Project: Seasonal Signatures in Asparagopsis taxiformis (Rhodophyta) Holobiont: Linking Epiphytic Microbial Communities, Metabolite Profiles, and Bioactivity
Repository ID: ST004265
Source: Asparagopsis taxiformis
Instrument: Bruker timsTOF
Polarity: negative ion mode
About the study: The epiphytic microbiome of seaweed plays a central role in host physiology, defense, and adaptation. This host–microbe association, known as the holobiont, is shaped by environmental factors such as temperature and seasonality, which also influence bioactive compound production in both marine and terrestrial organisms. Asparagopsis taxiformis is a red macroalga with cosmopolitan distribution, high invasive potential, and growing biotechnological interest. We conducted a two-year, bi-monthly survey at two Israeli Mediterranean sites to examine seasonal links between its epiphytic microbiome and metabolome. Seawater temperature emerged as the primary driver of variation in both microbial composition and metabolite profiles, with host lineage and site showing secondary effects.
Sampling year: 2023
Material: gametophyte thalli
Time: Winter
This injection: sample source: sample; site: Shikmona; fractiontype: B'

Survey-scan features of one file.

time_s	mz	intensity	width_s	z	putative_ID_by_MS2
433	293.1783	6.8e3	9	-
435	421.2270	3.0e4	7	1
435	343.1918	1.4e4	7	1
435	613.0537	4.2e3	8	-
436	384.6733	1.0e4	8	-
436	382.6751	8.1e3	8	-
437	386.6712	7.7e3	7	-
444	225.1865	4.1e3	7	-
444	273.8703	3.9e3	5	-
445	339.2003	1.6e4	10	1
448	524.6844	7.0e3	6	-
448	428.7443	6.1e3	6	-
448	430.7421	5.3e3	8	-
448	522.6865	4.8e3	5	-
448	496.7655	4.3e3	5	-
448	653.3025	4.0e3	4	-
448	526.6827	3.7e3	6	-
448	494.7677	3.6e3	5	-
450	213.1862	6.3e3	6	-
450	337.2057	4.2e3	5	-
450	160.8432	3.8e3	7	-
451	540.7159	8.7e3	6	-
451	542.7138	5.4e3	6	-
451	538.7175	4.9e3	6	-
454	384.1503	1.7e4	5	1
454	716.9446	8.4e3	10	1
457	496.6892	2.4e4	6	1
457	494.6912	1.6e4	6	-
457	569.6226	7.2e3	12	-
457	500.6852	4.4e3	6	-
457	492.6931	4.2e3	6	-
459	473.2829	1.4e4	6	1
459	297.2438	6.8e3	8	-
461	476.3414	4.6e3	7	-
463	876.8019	8.7e3	12	1
464	768.8714	8.3e3	7	-
464	770.8691	5.0e3	7	-
464	351.7805	4.9e3	4	-
464	353.7787	4.5e3	4	-
466	299.2021	4.7e4	6	1
467	534.7867	3.7e3	8	-
468	289.0098	1.1e4	6	-
468	746.9553	4.7e3	13	-
469	782.9313	4.5e3	13	-
470	447.1380	4.4e3	8	-
472	233.1551	2.9e4	6	1
472	239.2021	8.3e3	7	-
474	255.2334	4.5e4	10	1
477	548.6163	1.3e4	18	-
477	550.6140	1.1e4	18	-
477	546.6186	6.5e3	18	-
478	592.5664	1.3e4	6	-
478	596.5619	8.6e3	8	-
478	552.6117	5.7e3	25	-
480	227.2021	1.5e5	8	1
480	594.5642	1.3e4	8	-
480	590.5683	6.6e3	6	-
481	638.5141	3.2e4	6	1
481	636.5162	2.3e4	6	-
481	634.5180	1.0e4	6	-
481	642.5102	9.8e3	6	-
481	160.8433	6.7e3	9	-
481	240.7520	5.1e3	8	-
481	238.7543	4.7e3	8	-
481	576.5986	4.2e3	9	-
481	574.6005	4.0e3	10	-
481	162.8412	3.5e3	8	-
481	158.8453	3.4e3	8	-
484	840.8260	1.2e4	7	1
485	242.7905	6.9e3	15	-
485	240.7928	5.6e3	13	-
486	250.1453	1.2e4	6	-
490	431.6891	7.3e3	5	-
490	433.6870	5.3e3	5	-
490	429.6909	4.5e3	5	-
492	624.4981	4.5e3	7	-
492	626.4957	3.4e3	9	-
494	784.9475	3.7e3	14	-
497	205.1600	2.3e5	6	1
499	253.2178	1.4e5	7	1
502	291.1973	1.8e4	6	1
502	281.2491	1.1e4	17	1
503	535.1702	1.4e4	7	1
503	499.1927	6.0e3	9	-
503	559.2143	5.2e3	7	1
505	184.8638	4.0e3	75	-
505	387.7397	3.8e3	5	-
506	385.7418	3.6e3	5	-
507	431.6891	1.8e4	7	-
507	429.6913	1.1e4	6	-
507	433.6873	1.0e4	7	-
507	635.2821	6.8e3	9	1
507	293.0555	4.7e3	5	-
507	295.0528	4.5e3	5	-
508	241.2177	1.2e5	8	1
510	872.8513	2.6e4	13	1
510	908.8282	2.0e4	13	1
510	800.8975	1.5e4	17	1
510	764.9206	1.2e4	17	1
510	1000.7635	8.3e3	13	1
510	892.8320	6.0e3	18	-
512	353.3064	2.5e4	8	1
512	414.9065	1.5e4	8	-
512	932.8720	4.5e3	14	-
513	279.2332	5.2e4	14	1
515	433.3324	4.0e3	6	-
515	331.0564	3.7e3	5	-
516	429.2474	4.5e3	76	-
518	301.2176	1.9e4	12	1
518	506.8591	7.0e3	8	-
518	504.8610	5.8e3	8	-
518	508.8564	3.4e3	6	-
521	439.3063	1.1e4	11	1
522	552.8474	1.3e4	6	-
522	554.8446	1.0e4	6	-
522	484.3054	9.2e3	6	-
522	550.8493	6.1e3	6	-
522	770.8856	4.0e3	6	-
524	395.2439	1.0e4	7	-
525	305.1978	6.1e4	33	1
525	267.2331	3.1e4	11	1
525	352.3221	1.8e4	11	-
525	412.3432	1.5e4	8	1
525	380.7140	1.3e4	7	-
525	691.2867	3.6e3	52	-
527	351.2906	1.5e4	10	1
529	534.3027	7.1e3	6	-
530	372.9633	1.8e5	7	1
530	370.9653	9.5e4	7	1
530	350.3065	6.9e3	17	1
530	428.3382	6.6e3	11	-
532	429.3389	3.7e3	12	-
536	658.2774	1.5e4	21	1
536	672.2929	1.5e4	23	1
536	728.9444	5.1e3	12	-
536	802.9112	4.6e3	13	-
537	255.2332	1.5e6	8	1
537	420.9496	2.7e4	6	-
537	418.9512	2.4e4	6	-
537	585.5285	1.8e4	8	1
537	345.0724	5.7e3	9	-
537	467.2313	5.3e3	67	-
537	323.2207	5.1e3	8	-
537	295.2262	4.5e3	8	-
537	337.2368	4.1e3	8	-
537	680.3179	4.0e3	37	-
537	516.2884	4.0e3	35	-
545	700.3242	2.5e4	37	-
547	303.2333	4.1e4	9	1
547	886.8676	4.8e3	11	-
550	281.2489	4.1e5	8	1
550	655.4217	8.5e4	6	1
550	691.3982	2.3e4	6	-	C39H60ClO8-
550	331.0571	7.2e3	6	-
550	611.5449	6.3e3	10	1
552	295.2647	1.7e4	10	1
552	468.2278	4.3e3	9	-
553	470.2236	4.9e3	7	-
553	434.2465	4.1e3	7	-
555	730.9610	1.0e4	11	1
555	766.9373	9.1e3	11	1
555	343.0919	7.9e3	7	-
555	345.0902	7.4e3	7	-
555	858.8729	5.4e3	9	-
555	776.9652	3.4e3	11	-
557	126.9051	1.5e6	77	-
557	172.9107	7.0e4	13	-
557	695.3126	2.3e4	8	-
557	890.8190	1.9e4	11	1
557	186.9265	1.3e4	21	-
557	926.7944	1.1e4	11	1
557	936.8236	5.6e3	9	-
557	1018.7296	4.1e3	13	-
559	288.7792	3.7e4	18	-
559	290.7760	1.1e4	25	-
559	782.8870	7.8e3	8	-
559	818.8635	6.6e3	8	-
559	784.8848	5.0e3	8	-
561	820.8621	6.0e3	8	-
562	467.2869	3.5e4	58	-
562	486.2183	1.8e4	8	-
562	494.2489	1.4e4	8	-
562	496.2475	1.4e4	9	-
562	508.2649	1.3e4	8	-
562	484.2201	1.3e4	8	-
562	510.2630	1.2e4	8	1
562	516.2118	9.0e3	8	-
562	448.2435	7.4e3	15	-
562	450.2416	7.0e3	11	-
562	480.2352	6.0e3	8	-
562	488.2162	4.0e3	11	-
566	407.2656	1.2e5	59	1
566	269.2491	1.2e5	19	1
568	453.2713	2.7e4	39	1
568	468.2893	1.2e4	56	1
568	282.2805	6.8e3	13	-
568	553.1366	4.8e3	8	-
568	357.1074	3.7e3	6	-
570	479.3746	1.1e5	6	1
570	443.2423	4.7e4	51	1
